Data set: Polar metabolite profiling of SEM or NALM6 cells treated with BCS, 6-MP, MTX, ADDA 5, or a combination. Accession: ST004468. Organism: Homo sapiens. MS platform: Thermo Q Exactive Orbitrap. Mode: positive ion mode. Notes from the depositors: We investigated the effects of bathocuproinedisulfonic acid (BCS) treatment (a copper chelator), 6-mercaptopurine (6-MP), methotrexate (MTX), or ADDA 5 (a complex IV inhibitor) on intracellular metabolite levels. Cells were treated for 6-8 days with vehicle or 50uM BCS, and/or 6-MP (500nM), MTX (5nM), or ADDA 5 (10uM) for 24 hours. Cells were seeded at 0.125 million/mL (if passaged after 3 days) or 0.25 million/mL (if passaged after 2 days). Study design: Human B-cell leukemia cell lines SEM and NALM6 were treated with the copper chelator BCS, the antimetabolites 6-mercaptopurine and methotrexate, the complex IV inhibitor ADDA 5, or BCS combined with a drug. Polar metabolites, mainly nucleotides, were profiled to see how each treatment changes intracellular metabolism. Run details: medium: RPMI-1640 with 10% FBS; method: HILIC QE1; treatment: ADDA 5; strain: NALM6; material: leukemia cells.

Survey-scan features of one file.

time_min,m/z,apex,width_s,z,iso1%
7.29,125.084,1.3e6,26,-,-
7.29,124.082,8.1e5,14,-,-
7.34,219.097,6.4e6,19,1,8
7.34,201.086,1.2e6,21,-,-
7.37,194.065,1.5e6,32,-,-
7.40,206.102,9.1e5,29,-,-
7.42,441.162,1.2e7,13,1,19
7.42,120.065,9.9e6,18,1,4
7.42,412.116,2.3e6,10,1,16
7.42,111.091,1.7e6,202,1,8
7.42,238.092,1.1e6,37,-,-
7.42,150.076,1.0e6,29,-,-
7.42,220.081,8.3e5,84,-,-
7.48,99.079,1.2e6,21,-,-
7.48,74.060,8.4e5,18,-,-
7.50,258.109,3.0e8,14,1,9
7.50,132.065,5.1e7,13,1,5
7.50,233.076,1.3e7,11,1,8
7.50,212.095,5.4e6,35,1,9
7.50,118.086,5.2e6,8,-,-
7.50,125.076,4.7e6,16,-,-
7.50,215.066,3.8e6,13,1,9
7.50,713.065,3.7e6,13,1,7
7.50,711.068,2.9e6,14,1,9
7.50,104.107,2.4e6,14,-,-
7.50,338.049,2.1e6,11,-,-
7.50,86.060,1.8e6,14,-,-
7.50,717.059,1.7e6,14,-,-
7.50,174.039,1.7e6,14,-,-
7.50,709.071,1.5e6,13,-,-
7.50,340.046,1.5e6,13,-,-
7.50,114.066,1.2e6,21,-,-
7.50,446.053,1.2e6,13,-,-
7.50,114.055,1.2e6,16,-,-
7.50,336.052,1.1e6,13,-,-
7.50,319.063,1.1e6,13,-,-
7.50,133.073,1.1e6,11,-,-
7.50,197.055,1.1e6,10,-,-
7.50,259.107,9.5e5,18,-,-
7.50,124.999,9.3e5,11,-,-
7.50,444.056,9.2e5,13,-,-
7.50,179.040,8.5e5,13,-,-
7.50,177.043,8.4e5,13,-,-
7.50,280.091,8.1e5,24,-,-
7.50,719.056,8.0e5,13,-,-
7.53,132.076,9.6e7,16,1,5
7.53,184.073,2.6e6,16,1,8
7.53,296.097,1.3e6,13,-,-
7.53,258.091,9.6e5,13,-,-
7.58,203.066,3.6e7,16,1,7
7.58,185.055,9.0e6,16,1,8
7.58,167.045,3.0e6,16,1,7
7.58,258.121,1.3e6,18,-,-
7.58,225.047,1.1e6,19,-,-
7.64,100.063,1.2e6,6,-,-
7.69,90.055,2.9e6,21,1,3
7.69,94.062,1.2e6,15,-,-
7.69,323.094,9.2e5,21,-,-
7.75,170.057,3.8e6,19,1,4
7.75,130.050,3.1e6,5,-,-
7.75,345.056,3.0e6,16,1,16
7.83,118.086,5.5e6,23,-,-
7.83,348.070,1.6e6,16,-,-
7.88,664.115,1.0e7,15,1,23
7.91,146.092,2.0e6,15,-,-
7.91,125.084,1.4e6,19,-,-
7.93,101.071,1.9e6,10,-,-
7.96,123.055,2.0e6,23,1,7
7.96,178.133,1.0e6,43,1,15
7.96,147.081,8.2e5,19,-,-
7.99,125.084,1.8e6,5,-,-
8.04,147.076,1.7e8,16,1,6
8.04,130.050,9.9e7,16,-,-
8.04,126.022,1.7e7,14,1,2
8.04,84.044,7.2e6,16,-,-
8.04,249.107,6.4e6,18,1,10
8.04,171.076,4.1e6,18,1,8
8.04,101.071,2.5e6,11,-,-
8.04,247.092,2.1e6,14,1,11
8.04,120.065,1.5e6,18,-,-
8.04,148.073,1.5e6,16,-,-
8.12,131.053,5.2e6,21,-,-
8.12,144.982,1.2e6,21,-,-
8.12,232.081,1.1e6,22,-,-
8.15,268.102,4.6e6,14,1,9
8.15,333.085,4.5e6,42,-,-
8.15,361.056,3.5e6,19,1,13
8.15,192.050,1.3e6,21,-,-
8.15,378.083,1.1e6,19,-,-
8.15,360.060,8.3e5,18,-,-
8.15,174.039,8.1e5,27,-,-
8.17,98.071,5.9e6,29,-,-
8.17,218.065,2.8e6,24,1,7
8.17,202.070,1.6e6,22,-,-
8.20,351.055,2.3e6,16,1,14
8.23,263.087,2.3e7,10,1,9
8.23,368.082,5.6e6,16,1,12
8.23,233.076,5.4e6,16,1,10
8.23,177.039,4.4e6,19,1,7
8.23,383.038,2.0e6,16,-,-
8.23,125.084,1.6e6,13,-,-
8.23,206.065,1.2e6,16,-,-
8.23,373.037,1.1e6,18,1,13
8.23,329.061,1.1e6,13,1,18
8.23,336.091,1.1e6,77,-,-
8.23,101.071,1.1e6,10,-,-
8.23,322.076,8.4e5,34,-,-
8.26,133.060,1.6e7,11,1,5
8.26,245.076,2.5e6,10,1,9
8.26,99.079,1.7e6,26,-,-
8.26,100.063,1.5e6,26,-,-
8.26,87.055,1.4e6,11,-,-
8.31,294.081,2.4e6,10,1,9
8.31,250.091,2.3e6,16,-,-
8.31,118.086,2.2e6,19,-,-
8.31,106.050,1.4e6,11,-,-
8.31,191.066,1.3e6,22,-,-
8.31,116.034,1.2e6,11,-,-
8.31,321.092,8.1e5,16,-,-
8.39,148.060,2.5e8,6,1,6
8.42,184.073,2.2e8,26,1,6
8.42,102.055,9.9e6,10,1,5
8.42,367.138,8.7e6,14,1,11
8.42,154.074,2.6e6,14,-,-
8.42,206.055,2.6e6,19,1,8
8.42,148.054,1.7e6,16,-,-
8.42,148.065,1.4e6,8,-,-
8.42,124.999,1.0e6,18,-,-
8.42,149.057,9.9e5,14,-,-
8.42,185.070,8.5e5,26,-,-
8.44,84.044,1.0e7,13,1,4
8.47,99.079,2.2e6,32,1,4
8.47,184.066,1.4e6,11,-,-
8.47,124.082,8.4e5,29,-,-
8.52,102.055,6.4e6,14,-,-
8.55,216.063,2.7e6,13,-,-
8.55,184.066,1.6e6,6,-,-
8.55,106.050,1.2e6,11,-,-
8.55,76.039,1.1e6,23,-,-
8.58,104.107,5.7e6,6,-,-
8.58,118.086,3.9e6,8,-,-
8.58,262.050,3.2e6,24,1,5
8.58,111.091,1.6e6,10,-,-
8.58,184.064,1.6e6,18,-,-
8.60,220.081,9.5e5,16,-,-
8.63,184.082,1.1e6,26,-,-
8.66,124.082,1.0e6,35,-,-
8.68,83.060,1.3e6,118,1,6
8.71,162.076,2.0e7,24,1,7
8.71,180.086,6.1e6,24,1,7
8.71,118.086,4.7e6,8,1,6
8.71,263.087,3.8e6,18,1,9
8.71,144.065,3.6e6,26,1,6
8.71,399.144,2.6e6,24,1,13
8.71,688.134,1.2e6,13,1,28
8.71,184.066,1.2e6,16,-,-
8.74,505.068,4.8e7,16,1,20
8.74,508.072,9.0e6,16,1,17
8.76,124.087,1.8e8,26,1,7
8.76,98.071,6.5e6,34,-,-
8.76,125.084,2.1e6,14,-,-
8.79,308.090,1.4e6,13,1,10
8.82,118.086,4.1e6,6,-,-
8.82,306.074,1.5e6,14,1,10
8.82,527.050,1.3e6,16,1,19
8.85,477.080,1.7e7,16,1,19
8.85,459.069,3.8e6,18,1,20
8.85,134.044,2.7e6,14,1,5
8.85,196.060,2.2e6,16,1,12
8.85,419.081,1.5e6,16,1,18
8.85,162.055,1.2e6,31,1,11
8.85,216.086,9.7e5,24,1,11
8.87,104.107,6.5e6,8,1,5
8.87,321.092,2.2e6,13,1,13
8.87,120.065,2.0e6,8,-,-
8.87,329.061,1.0e6,11,-,-
8.90,118.086,4.2e6,10,-,-
8.90,275.087,1.4e6,19,1,13
8.90,184.066,8.6e5,13,-,-
9.01,124.082,1.0e6,14,-,-
9.03,166.071,1.2e8,13,-,-
9.03,250.091,4.4e6,16,-,-
9.03,104.107,3.7e6,8,-,-
9.03,99.079,2.1e6,10,-,-
9.06,320.108,1.5e6,11,-,-
9.06,428.036,1.3e6,23,1,10
9.06,166.063,9.9e5,19,-,-
9.06,245.113,8.3e5,13,-,-
9.06,302.086,8.1e5,11,-,-
9.06,166.065,8.1e5,19,-,-
9.14,166.071,1.4e8,16,1,5
9.14,120.065,4.2e6,21,1,4
9.14,608.088,2.5e6,16,-,-
9.17,147.076,2.2e6,32,-,-
9.19,99.079,2.1e6,18,-,-
9.19,125.084,1.5e6,11,1,8
9.19,85.039,1.1e6,8,-,-
9.27,130.050,5.1e6,37,-,-
9.27,402.087,1.9e6,23,-,-
9.27,204.086,1.1e6,18,-,-
9.27,294.081,9.0e5,44,-,-
9.27,138.055,8.0e5,19,-,-
9.30,210.060,5.3e6,11,1,6
9.30,118.086,3.5e6,8,-,-
9.30,293.097,3.1e6,16,1,11
9.30,192.050,3.0e6,13,1,9
9.30,174.039,1.0e6,11,-,-
9.33,102.055,4.1e6,32,-,-
9.33,112.039,3.1e6,26,1,7
9.33,350.071,2.4e6,23,1,13
9.33,131.034,1.7e6,21,-,-
9.33,332.060,9.8e5,23,-,-
9.33,291.082,9.6e5,18,-,-
9.33,128.034,9.5e5,48,-,-
9.46,204.050,2.8e6,13,1,8
9.46,191.066,2.1e6,19,1,6
9.49,124.082,1.2e6,13,-,-
9.51,337.087,8.3e5,21,-,-
9.54,263.123,1.1e6,15,1,14
9.57,125.084,1.8e6,21,-,-
9.57,124.083,1.4e6,13,-,-
9.68,165.087,8.0e6,6,1,5
9.68,296.097,7.2e6,6,1,10
9.68,278.086,5.5e6,6,1,10
9.68,321.092,4.3e6,6,1,13
9.68,322.076,2.7e6,6,1,15
9.68,277.102,2.6e6,6,1,12
9.68,319.076,2.5e6,13,1,12
9.68,365.082,2.4e6,6,1,17
9.68,158.154,2.3e6,140,1,9
9.68,231.097,2.2e6,6,-,-
9.68,366.066,1.9e6,6,-,-
9.68,295.113,1.8e6,6,-,-
9.68,232.081,1.7e6,6,1,9
9.68,340.087,1.7e6,6,-,-
9.68,339.103,1.6e6,13,1,12
9.68,384.076,1.4e6,6,-,-
9.68,249.108,1.3e6,6,-,-
9.68,314.107,1.2e6,16,1,11
9.68,303.082,1.1e6,6,-,-
9.68,260.076,9.8e5,6,-,-
9.68,247.092,8.3e5,6,-,-
9.68,276.071,8.0e5,37,-,-
9.70,118.086,4.5e6,45,1,5
9.70,74.096,1.2e6,76,-,-
9.70,139.123,1.2e6,78,1,10
9.70,113.107,8.2e5,58,-,-
9.89,347.071,2.3e6,15,1,11
9.89,369.053,8.7e5,13,1,14
9.92,124.082,1.2e6,16,-,-
9.95,124.087,1.7e8,10,-,-
9.95,125.084,2.0e6,36,-,-
9.95,597.999,1.0e6,18,1,24
10.03,99.079,2.5e6,78,-,-
10.03,124.083,1.7e6,6,-,-
10.03,124.082,1.2e6,26,-,-
10.08,340.087,2.8e6,18,1,12
10.14,210.060,3.5e6,15,1,8
10.14,165.087,3.0e6,6,-,-
10.14,296.097,3.0e6,8,1,12
10.14,321.092,1.5e6,8,-,-
10.14,231.097,1.2e6,6,-,-
10.14,277.102,1.0e6,6,-,-
10.22,100.063,1.5e6,16,-,-
10.24,405.009,1.2e6,16,1,8
10.30,508.002,7.0e6,19,1,12
10.30,529.969,1.8e6,13,1,25
10.30,570.998,1.3e6,16,1,28
10.35,125.090,1.2e7,31,-,-
10.35,136.061,2.0e6,16,1,6
10.60,98.071,4.1e6,16,-,-
10.62,136.061,1.8e6,34,-,-
10.62,296.097,1.0e6,7,-,-
10.65,74.096,1.1e6,34,-,-
10.79,125.084,1.4e6,8,-,-
10.79,124.082,9.4e5,20,-,-
10.79,124.083,9.3e5,15,-,-
10.81,125.090,6.8e6,13,-,-
10.81,98.071,3.7e6,23,-,-
10.81,100.063,1.6e6,10,-,-
10.84,139.123,1.0e6,13,-,-
10.89,74.096,1.1e6,59,1,7
10.92,364.098,1.4e6,16,1,15
10.95,124.087,9.1e7,8,-,-
11.03,99.079,1.8e6,34,-,-
11.03,125.084,1.1e6,41,-,-
11.06,164.066,1.0e6,20,1,8
11.08,136.061,1.2e6,75,-,-
11.11,125.090,5.3e6,10,-,-
11.14,162.076,3.6e6,16,-,-
11.41,180.086,5.0e6,31,1,7
11.44,484.975,1.1e6,20,1,10
11.49,124.087,1.2e8,20,1,6
11.49,98.071,3.4e6,56,-,-
11.63,180.086,3.2e6,28,-,-
11.68,125.090,3.5e6,15,-,-
11.82,99.079,1.0e6,11,-,-
11.87,100.063,8.1e5,11,1,5
12.15,125.090,3.9e6,13,-,-
12.17,124.087,6.1e7,16,1,0
12.67,98.071,1.2e6,13,-,-
12.69,125.090,1.8e6,8,-,-
13.00,125.090,2.5e6,16,-,-
13.00,98.071,1.0e6,16,-,-
13.02,166.071,9.6e5,7,1,5
13.24,125.090,1.4e6,15,-,-
13.41,322.076,5.6e6,13,1,13
13.41,344.058,3.1e6,15,1,13
13.43,98.071,1.1e6,7,-,-
13.43,155.127,8.4e5,10,-,-
13.63,125.090,1.9e6,10,1,3
13.85,175.118,6.7e6,7,-,-
13.98,175.119,1.3e7,12,-,-
13.98,98.071,1.1e6,7,-,-
14.12,175.119,1.3e7,16,1,6
14.15,185.127,6.0e6,26,-,-
14.15,125.090,2.9e6,18,-,-
14.31,98.071,1.1e6,12,-,-
14.40,125.090,2.9e6,26,1,3
14.48,74.096,1.8e6,20,-,-
14.56,98.071,1.1e6,13,-,-
14.70,74.096,1.4e6,8,-,-
14.70,111.091,9.4e5,30,-,-
14.70,113.107,9.0e5,15,-,-
14.70,75.055,8.3e5,7,-,-
15.05,139.123,1.3e6,41,-,-
15.74,158.154,1.8e6,90,-,-
15.87,124.087,1.1e7,10,1,6
15.95,798.997,8.0e5,25,1,34
16.15,124.087,8.9e6,7,-,-
16.31,158.154,1.6e6,20,-,-
16.67,158.154,1.6e6,7,-,-
16.69,171.149,1.7e6,169,-,-
16.83,158.154,1.6e6,20,-,-
16.86,163.071,2.0e6,15,-,-
17.05,163.071,2.4e6,20,1,6
17.40,165.087,4.4e6,13,-,-
